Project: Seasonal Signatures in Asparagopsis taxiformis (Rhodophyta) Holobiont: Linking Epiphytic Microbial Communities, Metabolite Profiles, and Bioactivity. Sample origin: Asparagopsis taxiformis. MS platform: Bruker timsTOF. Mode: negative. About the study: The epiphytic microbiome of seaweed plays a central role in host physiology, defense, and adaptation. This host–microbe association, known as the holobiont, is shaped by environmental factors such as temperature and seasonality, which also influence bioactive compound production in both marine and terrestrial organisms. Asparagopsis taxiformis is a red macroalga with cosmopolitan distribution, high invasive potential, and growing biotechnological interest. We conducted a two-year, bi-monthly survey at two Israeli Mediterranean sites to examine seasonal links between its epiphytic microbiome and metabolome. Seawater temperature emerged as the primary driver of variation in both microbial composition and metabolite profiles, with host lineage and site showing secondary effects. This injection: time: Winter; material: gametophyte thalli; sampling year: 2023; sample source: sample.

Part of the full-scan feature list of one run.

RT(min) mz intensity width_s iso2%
6.22 472.6889 2.2e4 7 -
6.22 518.6945 2.2e4 7 -
6.22 252.8332 2.2e4 9 -
6.22 296.8232 2.0e4 7 -
6.22 300.8188 1.9e4 7 -
6.22 538.7032 1.7e4 7 -
6.22 530.7123 1.5e4 7 -
6.22 556.6114 1.4e4 7 -
6.22 554.6130 1.3e4 7 -
6.22 250.8353 1.1e4 7 -
6.22 254.8310 1.1e4 9 -
6.22 440.7661 1.1e4 7 -
6.22 412.7710 1.0e4 7 -
6.22 410.7733 1.0e4 7 -
6.22 438.7683 1.0e4 7 -
6.22 602.5989 1.0e4 12 -
6.22 796.5172 8.4e3 9 -
6.22 792.5209 8.4e3 9 -
6.22 558.6091 8.0e3 7 -
6.22 552.6154 7.1e3 7 -
6.22 378.7470 7.1e3 7 -
6.22 694.5032 7.0e3 7 -
6.28 326.9066 4.5e5 8 48
6.28 324.9086 2.2e5 8 -
6.28 153.1287 2.5e4 8 -
6.28 197.1185 2.0e4 7 -
6.28 235.1218 1.4e4 8 -
6.28 221.1549 1.1e4 8 -
6.28 642.5570 1.0e4 10 -
6.28 634.5857 9.5e3 18 -
6.28 644.5556 8.9e3 10 -
6.28 630.7443 8.4e3 12 -
6.28 179.1080 7.0e3 8 -
6.31 632.7423 1.2e4 12 -
6.31 634.7403 7.3e3 12 -
6.37 223.0287 8.0e3 6 -
6.38 776.4094 2.1e4 6 96
6.38 780.4053 1.3e4 7 -
6.40 774.4113 1.3e4 7 -
6.42 630.5901 1.4e4 17 105
6.42 666.5092 1.3e4 7 -
6.42 664.5111 1.1e4 7 -
6.42 668.5066 1.0e4 8 -
6.42 628.5923 7.6e3 17 -
6.49 638.5142 4.5e4 6 65
6.49 762.4302 4.0e4 7 100
6.49 636.5162 3.2e4 7 -
6.49 760.4322 2.6e4 6 -
6.49 766.4258 2.3e4 7 34
6.49 634.5186 1.4e4 6 -
6.49 642.5101 1.2e4 7 -
6.49 758.4337 9.2e3 6 -
6.51 380.7147 1.9e4 10 -
6.51 228.8135 7.5e3 220 -
6.54 586.6006 1.3e4 13 -
6.54 588.5979 1.3e4 13 -
6.54 704.4246 1.3e4 7 -
6.54 706.4224 1.2e4 7 -
6.54 416.8495 1.1e4 10 -
6.54 702.4273 7.5e3 7 -
6.57 356.8268 2.1e4 7 -
6.57 532.6928 1.6e4 7 -
6.57 534.6915 1.2e4 5 -
6.57 354.8288 1.1e4 7 -
6.57 358.8249 1.1e4 7 -
6.57 530.6947 8.9e3 7 -
6.57 178.8444 7.4e3 39 -
6.57 284.9727 7.3e3 14 -
6.57 590.5961 7.2e3 15 -
6.57 180.8423 7.1e3 139 -
6.60 138.9403 8.8e4 9 -
6.60 140.9382 8.1e4 9 -
6.60 124.9245 7.5e4 9 -
6.60 126.9223 6.8e4 9 -
6.60 446.7101 3.6e4 9 -
6.60 386.6887 3.2e4 9 -
6.60 448.7081 2.7e4 9 -
6.60 432.6942 2.6e4 9 -
6.60 444.7122 2.6e4 9 -
6.60 384.6909 2.3e4 9 -
6.60 388.6866 2.2e4 9 -
6.60 430.6966 1.8e4 9 -
6.60 434.6922 1.6e4 9 -
6.62 294.7627 8.4e3 49 -
6.62 276.8197 7.5e3 16 -
6.66 328.9223 2.4e5 14 47
6.66 326.9243 1.2e5 14 -
6.66 456.6945 7.5e4 7 67
6.66 418.6615 5.3e4 42 -
6.66 420.6595 5.1e4 42 34
6.66 445.1874 5.0e4 7 5
6.66 454.6964 4.8e4 7 -
6.66 416.6636 1.7e4 47 -
6.66 536.6209 1.7e4 8 -
6.66 538.6191 1.7e4 8 -
6.66 452.6984 1.3e4 7 -
6.66 534.6227 9.6e3 8 -
6.66 540.6170 9.4e3 8 -
6.66 292.7648 9.3e3 42 -
6.66 274.8216 7.8e3 19 -
6.68 240.7520 2.6e4 7 -
6.68 238.7540 2.5e4 8 -
6.68 265.1484 8.7e3 6 -
6.68 242.7502 8.5e3 8 -
6.68 424.6678 8.1e3 8 -
6.71 236.7561 8.2e3 7 -
6.71 586.5194 7.4e3 7 -
6.73 406.8328 8.0e3 18 -
6.73 408.8310 7.8e3 18 -
6.80 288.7383 8.9e3 59 -
6.80 167.1444 7.3e3 7 -
6.82 526.7367 2.3e4 8 69
6.82 211.1344 2.2e4 7 -
6.82 286.7402 1.9e4 61 -
6.82 524.7387 1.5e4 8 -
6.82 608.6612 1.1e4 10 -
6.82 284.7421 1.0e4 61 -
6.82 606.6630 1.0e4 10 -
6.85 514.7002 2.5e4 7 -
6.85 512.7017 1.8e4 6 -
6.85 516.6980 1.6e4 7 -
6.85 352.8497 1.3e4 7 -
6.88 640.5752 8.8e3 7 -
6.88 642.5731 8.5e3 7 -
6.90 286.8388 3.9e4 8 49
6.90 258.8439 1.8e4 12 -
6.90 256.8460 1.0e4 12 -
6.90 260.8421 9.9e3 13 -
6.90 648.7372 7.4e3 9 -
6.92 466.6477 2.8e4 17 -
6.92 332.7285 2.3e4 17 -
6.92 284.8412 2.0e4 8 -
6.92 468.6459 1.5e4 17 -
6.92 311.1691 9.5e3 11 -
6.95 334.7263 2.4e4 16 -
6.95 464.6501 1.4e4 18 -
6.95 756.4868 7.9e3 8 -
6.97 538.5822 1.0e5 6 99
6.97 542.5780 5.1e4 6 21
6.97 536.5843 5.0e4 6 -
6.97 300.8369 2.8e4 6 -
6.97 298.8388 1.4e4 7 -
6.97 240.7519 1.4e4 9 -
6.97 302.8347 1.3e4 7 -
6.97 614.6163 1.2e4 6 -
6.97 612.6186 1.1e4 7 -
6.97 534.5861 1.0e4 6 -
7.03 199.1707 1.8e4 7 -
7.05 532.6927 3.6e4 8 73
7.05 530.6947 2.4e4 8 -
7.05 344.8285 1.4e4 8 -
7.05 188.9396 1.3e4 156 -
7.05 342.9380 7.8e3 12 -
7.05 536.6884 7.6e3 8 -
7.05 658.5893 7.1e3 8 -
7.05 528.6968 7.0e3 8 -
7.05 356.8265 7.0e3 8 -
7.11 470.7248 1.8e4 8 -
7.16 618.4909 1.9e5 8 74
7.16 616.4930 1.4e5 8 -
7.16 380.7451 7.6e4 8 34
7.16 378.7472 6.8e4 8 -
7.16 614.4949 5.9e4 8 -
7.16 622.4867 5.8e4 8 -
7.16 376.7493 2.5e4 8 -
7.16 692.5263 2.4e4 8 -
7.16 690.5293 1.9e4 8 -
7.16 694.5234 1.9e4 8 -
7.16 678.5118 1.4e4 8 -
7.16 325.1851 1.4e4 10 -
7.16 624.4844 1.1e4 8 -
7.16 680.5095 9.9e3 8 -
7.16 676.5148 9.8e3 8 -
7.16 688.5305 9.1e3 8 -
7.16 192.8788 7.3e3 8 -
7.16 574.5408 7.2e3 8 -
7.16 190.8811 7.0e3 8 -
7.16 850.4083 7.0e3 7 -
7.16 848.4118 7.0e3 7 -
7.19 612.4969 1.0e4 8 -
7.19 286.8215 8.4e3 8 -
7.22 712.4650 2.2e4 11 -
7.22 594.6086 1.6e4 9 -
7.22 710.4669 1.5e4 11 -
7.22 592.6107 1.5e4 9 -
7.22 714.4626 1.4e4 10 -
7.22 512.6844 9.6e3 7 -
7.22 590.6134 7.8e3 9 -
7.22 514.6825 7.3e3 9 -
7.24 421.2269 3.7e4 7 -
7.24 343.1921 2.2e4 8 -
7.24 672.5956 8.8e3 15 -
7.24 664.4790 8.6e3 9 -
7.24 670.5979 8.5e3 15 -
7.24 666.4773 7.5e3 10 -
7.27 292.8145 2.0e4 11 -
7.27 290.8165 1.9e4 11 -
7.27 798.4691 1.2e4 10 -
7.30 716.5455 4.2e4 11 74
7.30 714.5471 3.1e4 13 -
